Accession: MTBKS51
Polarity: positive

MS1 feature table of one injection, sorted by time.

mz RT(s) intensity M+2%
500.398 981 6.4e1 -
571.468 981 1.3e2 -
464.410 981 1.1e2 -
925.621 981 1.1e2 -
613.505 981 9.4e1 -
637.619 981 9.1e1 -
433.345 981 6.5e1 -
934.691 981 4.9e1 -
458.354 981 4.3e1 -
628.557 982 1.4e2 -
920.661 982 1.4e2 -
447.352 982 1.1e2 -
640.553 982 1.0e2 -
569.561 982 9.9e1 -
652.647 982 9.7e1 -
467.417 982 9.2e1 -
712.618 982 8.6e1 -
941.582 982 7.9e1 -
645.596 982 7.3e1 -
746.537 982 7.3e1 -
970.584 982 5.5e1 -
660.469 982 4.7e1 -
718.687 982 4.6e1 -
760.570 982 4.4e1 -
403.296 982 3.9e1 -
648.614 982 1.5e2 -
881.590 982 1.4e2 -
454.370 982 1.4e2 -
589.530 982 1.3e2 -
656.587 982 1.2e2 -
575.518 982 1.1e2 -
635.598 982 1.1e2 -
449.371 982 1.0e2 -
900.503 982 9.9e1 -
616.449 982 7.9e1 -
702.674 982 6.4e1 -
714.547 982 6.0e1 -
820.454 982 6.0e1 -
897.563 982 6.0e1 -
891.657 982 4.9e1 -
533.353 982 4.8e1 -
610.609 983 1.6e2 -
456.435 983 7.6e1 -
740.627 983 6.6e1 -
583.471 983 6.5e1 -
905.466 983 6.3e1 -
460.364 983 6.0e1 -
457.345 983 5.7e1 -
947.477 983 5.5e1 -
420.353 983 4.8e1 -
894.479 983 4.5e1 -
413.276 983 4.0e1 -
556.450 983 1.5e2 -
612.529 983 1.5e2 -
424.364 983 1.3e2 -
475.387 983 9.3e1 -
542.548 983 8.1e1 -
639.636 983 6.8e1 -
686.636 983 6.6e1 -
686.508 983 6.2e1 -
428.404 983 4.7e1 -
600.534 984 1.4e2 -
617.557 984 1.3e2 -
503.415 984 1.1e2 -
436.377 984 9.8e1 -
461.372 984 8.8e1 -
454.425 984 8.0e1 -
394.339 984 6.9e1 -
570.580 984 5.9e1 -
853.546 984 5.7e1 -
417.306 984 5.0e1 -
672.513 984 4.8e1 -
481.335 984 3.7e1 -
674.630 984 1.1e2 -
543.437 984 1.1e2 -
455.389 984 1.1e2 -
499.384 984 8.5e1 -
726.622 984 7.9e1 -
377.292 984 7.4e1 -
527.530 984 5.7e1 -
514.524 984 5.7e1 -
381.320 984 5.4e1 -
392.304 984 5.3e1 -
688.488 984 4.9e1 -
365.281 984 4.5e1 -
423.350 985 1.1e2 -
483.453 985 9.0e1 -
448.376 985 8.4e1 -
474.387 985 8.2e1 -
846.637 985 7.4e1 -
557.452 985 1.2e2 -
584.488 985 1.2e2 -
470.447 985 8.4e1 -
501.406 985 7.6e1 -
533.363 985 6.7e1 -
419.333 985 6.4e1 -
816.604 985 4.1e1 -
466.426 986 1.2e2 -
493.441 986 1.1e2 -
527.418 986 1.0e2 -
672.617 986 1.0e2 -
517.426 986 1.0e2 -
631.586 986 7.9e1 -
597.503 986 7.3e1 -
702.661 986 6.9e1 -
846.624 986 6.5e1 -
395.337 986 4.5e1 -
804.616 986 3.7e1 -
509.468 986 1.3e2 -
650.638 986 1.3e2 -
599.501 986 1.1e2 -
366.313 986 1.1e2 -
435.359 986 1.0e2 -
517.436 986 1.0e2 -
477.407 986 1.0e2 -
476.412 986 9.6e1 -
146.983 986 8.6e1 -
449.375 986 8.6e1 -
627.535 986 8.5e1 -
802.609 986 8.2e1 -
680.682 986 7.0e1 -
500.505 986 5.8e1 -
619.440 986 5.7e1 -
140.995 986 3.4e1 -
567.548 987 1.5e2 -
486.387 987 7.2e1 -
421.348 987 6.6e1 -
809.528 987 6.2e1 -
803.600 987 6.0e1 -
791.574 987 4.8e1 -
365.287 987 4.4e1 -
382.323 987 3.7e1 -
598.511 987 1.4e2 -
676.644 987 1.4e2 -
678.662 987 1.1e2 -
450.396 987 1.1e2 -
640.555 987 1.1e2 -
273.163 987 7.4e1 -
689.639 987 7.1e1 -
421.342 987 7.0e1 -
661.635 987 6.5e1 -
586.517 988 1.4e2 -
516.442 988 9.8e1 -
794.551 988 8.9e1 -
758.577 988 8.6e1 -
103.958 988 6.6e1 -
513.506 988 6.5e1 -
313.229 988 4.8e1 -
403.288 988 4.6e1 -
412.383 988 4.5e1 -
338.335 988 3.7e1 -
603.533 988 1.4e2 -
664.650 988 1.2e2 -
484.480 988 8.6e1 -
651.630 988 7.9e1 -
655.575 988 6.8e1 -
500.404 988 5.8e1 -
511.375 988 5.1e1 -
671.582 989 8.9e1 -
649.613 989 8.8e1 -
555.440 989 8.1e1 -
584.593 989 6.8e1 -
394.333 989 6.5e1 -
765.497 989 5.8e1 -
663.445 989 4.4e1 -
732.694 989 4.3e1 -
382.330 989 3.7e1 -
728.686 989 3.7e1 -
396.329 989 1.4e2 -
525.505 989 1.3e2 -
663.641 989 7.4e1 -
446.348 989 6.9e1 -
429.313 989 6.6e1 -
149.025 989 4.0e1 -
449.371 990 1.2e2 -
750.527 990 9.4e1 -
666.666 990 9.0e1 -
367.305 990 7.6e1 -
611.605 990 6.4e1 -
693.680 990 4.0e1 -
658.497 990 1.5e2 -
490.417 990 1.2e2 -
647.611 990 8.7e1 -
677.632 990 8.6e1 -
448.305 990 7.9e1 -
721.473 990 7.5e1 -
527.528 990 6.2e1 -
708.706 990 4.3e1 -
679.444 990 3.4e1 -
660.623 991 1.3e2 -
439.379 991 9.2e1 -
366.315 991 9.0e1 -
688.498 991 6.7e1 -
397.324 991 6.5e1 -
924.245 991 6.3e1 81
349.288 991 4.9e1 -
353.289 991 4.7e1 -
412.367 991 4.5e1 -
920.661 991 4.3e1 -
445.320 991 1.2e2 -
